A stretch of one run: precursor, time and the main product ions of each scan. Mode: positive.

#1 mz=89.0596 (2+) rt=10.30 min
51.432	24
53.266	23
53.928	24
54.578	23
55.055	33
58.029	65
69.841	26
72.044	67
72.081	71
74.655	26
80.578	23
86.634	31
89.060	999
91.622	54

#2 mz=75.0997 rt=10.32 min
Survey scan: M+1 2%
75.063	8
75.100	999

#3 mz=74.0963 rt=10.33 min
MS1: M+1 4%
74.060	8
74.096	999

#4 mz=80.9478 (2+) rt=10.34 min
52.760	12
53.039	13
54.034	148
55.427	11
56.185	11
59.886	12
61.680	11
61.913	13
64.662	10
68.968	11
75.051	13
79.054	21
80.948	999
88.462	12
91.622	44
92.630	12
94.676	13
98.756	11

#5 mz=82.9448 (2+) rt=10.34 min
55.055	999
56.050	47
82.945	403

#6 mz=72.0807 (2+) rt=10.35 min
55.055	64
57.058	27
72.081	999

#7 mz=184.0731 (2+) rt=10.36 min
60.081	131
72.081	30
84.081	57
86.096	585
96.081	38
113.107	37
125.000	380
125.107	259
184.073	999

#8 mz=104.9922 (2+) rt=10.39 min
51.301	113
61.029	240
65.306	109
71.390	108
72.848	120
79.054	117
79.647	121
86.954	116
87.044	999
95.049	233
95.599	110
99.126	111

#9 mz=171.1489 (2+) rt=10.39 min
55.054	42
72.044	471
83.085	131
89.071	684
111.092	39
112.095	103
135.063	201
153.074	967
153.139	49
171.149	999

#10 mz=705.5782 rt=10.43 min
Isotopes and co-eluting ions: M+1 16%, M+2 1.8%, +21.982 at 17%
86.096	120
125.000	63
184.073	999
185.077	249
186.078	97

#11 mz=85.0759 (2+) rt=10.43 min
57.070	63
58.065	71
59.910	32
67.054	40
68.050	74
74.284	35
85.076	999
86.623	41
98.144	36
103.311	38
104.849	35

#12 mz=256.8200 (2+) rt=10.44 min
80.948	999
82.945	345

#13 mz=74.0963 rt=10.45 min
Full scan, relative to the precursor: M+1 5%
74.060	7
74.096	999

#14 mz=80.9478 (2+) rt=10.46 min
50.477	10
51.293	10
52.049	13
53.039	15
54.034	208
55.207	10
76.182	12
79.054	26
80.948	999
99.912	12

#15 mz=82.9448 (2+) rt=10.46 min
55.055	999
56.050	61
82.945	501

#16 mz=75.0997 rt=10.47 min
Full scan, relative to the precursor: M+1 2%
75.063	6
75.100	999

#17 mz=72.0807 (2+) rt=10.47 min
55.055	70
56.050	6
57.058	28
72.081	999

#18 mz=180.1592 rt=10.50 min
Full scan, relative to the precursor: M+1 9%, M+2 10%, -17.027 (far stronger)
53.979	158
65.888	179
80.948	999
105.033	207
124.087	198
153.143	206
170.992	204

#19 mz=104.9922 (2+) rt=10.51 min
53.851	141
53.905	126
61.029	181
61.084	201
62.929	218
74.526	142
78.304	147
78.313	149
79.054	328
82.590	165
83.430	145
83.433	168
85.765	164
87.044	438
95.049	999
98.558	171
100.765	149
102.515	201
103.054	281
107.123	146
109.979	187
113.135	168
117.991	179
124.526	164

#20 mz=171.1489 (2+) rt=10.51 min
55.055	48
72.044	439
83.085	105
89.071	664
112.095	90
135.063	168
153.074	903
153.139	64
171.149	999

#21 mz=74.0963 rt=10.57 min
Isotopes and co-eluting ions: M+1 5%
74.060	11
74.096	999

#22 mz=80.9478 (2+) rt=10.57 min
54.034	60
55.820	12
57.336	13
65.327	14
68.581	13
70.803	13
71.441	12
79.054	25
80.948	999
88.291	16
92.884	15
95.781	14

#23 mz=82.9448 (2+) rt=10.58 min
55.055	999
56.050	51
82.945	458

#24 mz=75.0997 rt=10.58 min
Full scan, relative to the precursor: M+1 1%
75.055	7
75.063	7
75.100	999

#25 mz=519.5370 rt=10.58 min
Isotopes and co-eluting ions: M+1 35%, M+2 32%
242.284	999

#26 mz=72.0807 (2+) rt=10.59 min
55.055	74
57.058	27
72.081	999

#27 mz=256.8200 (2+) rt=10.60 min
80.948	999
82.945	337

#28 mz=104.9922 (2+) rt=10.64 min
57.900	137
61.029	262
62.929	230
67.498	138
71.063	140
71.222	134
74.460	170
78.588	147
86.273	152
87.044	762
87.580	145
87.959	142
95.049	999
98.550	142
103.054	182
124.819	147

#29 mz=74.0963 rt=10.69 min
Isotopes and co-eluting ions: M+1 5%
74.060	12
74.096	999

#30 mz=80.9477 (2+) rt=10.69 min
53.535	12
54.034	292
62.785	12
64.295	12
74.018	14
74.277	13
79.054	26
80.948	999

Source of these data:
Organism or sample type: Mus musculus
Acquired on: Thermo Exactive Plus Orbitrap
Time: 9 h
Material: bone marrow-derived macrophages
Method: HILIC, positive mode
Treatment: medium control (no LPS, complete medium)
Genotype: wild type
Sample: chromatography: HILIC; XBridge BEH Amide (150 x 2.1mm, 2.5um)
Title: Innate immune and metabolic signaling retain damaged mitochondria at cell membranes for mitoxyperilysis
